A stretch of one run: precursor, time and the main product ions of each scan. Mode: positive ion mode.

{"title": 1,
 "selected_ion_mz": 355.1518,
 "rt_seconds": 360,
 "ms2": [[119.0782,0.05],[157.1106,0.10],[176.2272,0.07],[210.7717,0.07],[234.0945,0.09],[238.1190,0.06],[265.1372,0.07],[287.0181,0.06],[293.2080,0.07],[294.2108,0.09],[295.2145,0.07],[296.2147,0.07],[296.2421,0.09],[296.2910,0.08],[298.2838,0.09],[313.1835,0.06],[313.2912,0.06],[314.1971,0.08],[315.1917,0.07],[319.1220,0.07],[319.2180,0.06],[322.3942,0.07],[338.3374,0.09],[340.3076,0.07],[353.2267,0.08],[353.3128,0.07],[353.3390,0.07],[355.1514,1.00]]}

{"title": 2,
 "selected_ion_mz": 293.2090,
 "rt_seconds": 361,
 "ms2": [[94.0649,0.14],[106.0507,0.12],[119.0826,0.10],[126.1564,0.10],[145.0981,0.12],[160.1322,0.48],[196.2066,0.14],[201.1269,0.11],[207.1037,0.12],[213.0314,0.16],[217.0825,0.10],[246.1992,0.10],[254.1348,0.19],[260.2085,0.12],[279.1889,0.07],[291.1226,0.08],[291.1872,0.13],[291.2143,0.16],[293.2075,1.00]]}

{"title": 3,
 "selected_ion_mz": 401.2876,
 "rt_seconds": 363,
 "ms2": [[132.0997,0.21],[144.0380,0.29],[144.1073,0.18],[148.0062,0.17],[221.2251,0.28],[225.2395,0.19],[251.1202,0.25],[265.1502,0.23],[266.9779,0.23],[281.2428,0.18],[284.1190,0.17],[295.9647,0.21],[296.2930,0.56],[297.2966,0.58],[298.3012,0.20],[333.1859,0.24],[333.2477,0.19],[336.3203,0.19],[337.1246,0.22],[340.3003,0.26],[355.1971,0.25],[357.1465,0.17],[360.1429,0.18],[371.7241,0.27],[371.8277,0.30],[399.2580,0.24],[399.3558,0.53],[401.2879,1.00]]}

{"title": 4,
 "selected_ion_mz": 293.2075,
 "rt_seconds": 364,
 "ms2": [[119.0804,0.09],[127.0971,0.15],[142.1168,0.13],[142.1381,0.13],[143.1055,0.11],[144.0977,0.10],[151.1095,0.11],[160.1295,0.45],[161.1376,0.10],[162.9745,0.11],[171.1935,0.02],[197.8632,0.12],[230.9202,0.10],[235.1676,0.11],[246.0805,0.09],[248.1047,0.11],[253.1775,0.10],[257.1834,0.15],[263.1221,0.02],[277.2338,0.19],[290.9495,0.06],[293.2108,1.00]]}

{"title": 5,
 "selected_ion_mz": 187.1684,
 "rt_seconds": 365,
 "ms2": [[115.9596,0.28],[117.0842,0.35],[128.9879,0.25],[142.0622,0.32],[143.0722,0.12],[145.9312,0.27],[159.1328,0.08],[167.1011,0.24],[187.1694,1.00]]}

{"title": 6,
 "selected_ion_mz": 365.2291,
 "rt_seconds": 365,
 "ms2": [[135.1110,0.11],[145.0669,0.04],[154.9701,0.20],[155.0816,0.15],[177.0048,0.20],[194.8818,0.16],[207.1395,0.20],[221.1540,0.12],[232.9175,0.21],[238.2542,0.15],[246.1867,0.08],[283.2373,0.15],[288.0474,0.18],[305.2085,0.12],[318.1202,0.10],[322.1942,0.12],[324.1548,0.13],[327.1610,0.13],[329.1981,0.14],[330.3185,0.16],[335.2343,0.08],[346.2184,0.17],[348.1802,0.16],[355.2345,0.15],[356.2105,0.22],[363.1700,0.18],[363.2466,0.16],[365.2281,1.00]]}

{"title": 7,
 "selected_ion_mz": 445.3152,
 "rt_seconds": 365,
 "ms2": [[171.0398,0.87],[183.1770,0.68],[191.1435,0.75],[197.0606,0.77],[222.9780,0.87],[227.2001,0.57],[243.9900,0.57],[254.9922,0.75],[287.1901,0.55],[293.2080,0.72],[300.1877,0.90],[349.6822,0.65],[355.1614,0.57],[357.1577,0.55],[377.2276,0.57],[378.2333,0.93],[384.1982,0.75],[387.1196,0.87],[390.1939,0.57],[403.2593,0.83],[406.1822,1.00],[406.2143,0.62],[425.2860,0.83],[426.3292,0.67],[429.3014,0.62],[438.2297,0.67],[443.3861,0.63],[445.3213,0.75]]}

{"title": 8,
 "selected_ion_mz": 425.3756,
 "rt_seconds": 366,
 "ms2": [[95.0850,0.14],[142.9413,0.11],[148.0498,0.13],[161.0466,0.10],[193.1298,0.12],[201.1467,0.08],[221.0830,0.12],[234.9723,0.10],[248.1423,0.09],[255.9752,0.09],[281.2412,0.11],[291.1464,0.09],[293.0070,0.10],[307.2424,0.09],[322.3086,1.00],[323.3245,0.17],[324.3351,0.12],[347.0893,0.09],[353.1880,0.09],[365.1358,0.08],[367.1642,0.11],[379.2055,0.11],[382.3474,0.09],[386.6637,0.10],[423.1913,0.11],[423.2388,0.14],[423.2773,0.11],[425.3716,0.46]]}

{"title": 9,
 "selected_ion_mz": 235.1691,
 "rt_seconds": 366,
 "ms2": [[123.1146,0.36],[130.9994,0.67],[171.0659,0.68],[177.1664,0.54],[180.9588,0.38],[190.1871,0.70],[202.1868,0.67],[215.1953,0.57],[219.2127,1.00],[220.2079,0.36],[223.1564,0.62],[233.0968,0.60]]}

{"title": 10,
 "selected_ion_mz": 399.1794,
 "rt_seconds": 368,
 "ms2": [[112.0884,0.03],[122.0987,0.03],[135.1180,0.03],[142.9376,0.03],[179.8601,0.03],[195.1459,0.03],[237.2109,0.03],[247.1620,0.03],[255.2243,0.04],[280.2341,0.03],[291.2619,0.03],[296.2971,0.18],[297.2999,0.03],[299.1747,0.03],[300.0912,0.03],[303.0705,0.03],[309.2517,0.03],[319.2216,0.03],[320.2319,0.03],[327.3050,0.03],[337.2379,0.03],[339.2603,0.04],[341.2686,0.03],[352.3595,0.03],[363.4098,0.03],[375.1702,0.03],[397.4454,0.03],[399.1788,1.00]]}

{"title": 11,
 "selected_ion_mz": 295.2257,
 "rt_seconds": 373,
 "ms2": [[91.0587,0.23],[119.0131,0.27],[121.0956,0.25],[123.1147,0.27],[125.0234,0.40],[135.1134,0.27],[152.0775,0.24],[160.1313,1.00],[169.1217,0.20],[179.1385,0.26],[180.1488,0.25],[181.1195,0.24],[182.9509,0.28],[186.2417,0.23],[191.0143,0.23],[219.2116,0.26],[233.2215,0.26],[237.1772,0.22],[237.2265,0.23],[249.2195,0.27],[255.2243,0.22],[257.2473,0.30],[277.2187,0.84],[278.2261,0.42],[278.7702,0.24],[293.1370,0.23],[293.2135,0.35],[293.2489,0.48]]}

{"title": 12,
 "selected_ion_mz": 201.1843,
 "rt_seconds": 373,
 "ms2": [[101.0565,0.69],[128.9505,0.15],[144.9184,0.49],[147.0827,0.62],[155.9727,0.74],[158.9622,0.69],[159.1078,0.20],[164.1836,1.00],[167.1449,0.74],[170.0963,0.29],[182.9616,0.55],[199.1364,0.63]]}

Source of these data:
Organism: Homo sapiens
Instrument: maXis
Clinical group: healthy
Material: skin swab
Method: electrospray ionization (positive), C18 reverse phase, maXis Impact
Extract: ethanol-water (1:1)
Project: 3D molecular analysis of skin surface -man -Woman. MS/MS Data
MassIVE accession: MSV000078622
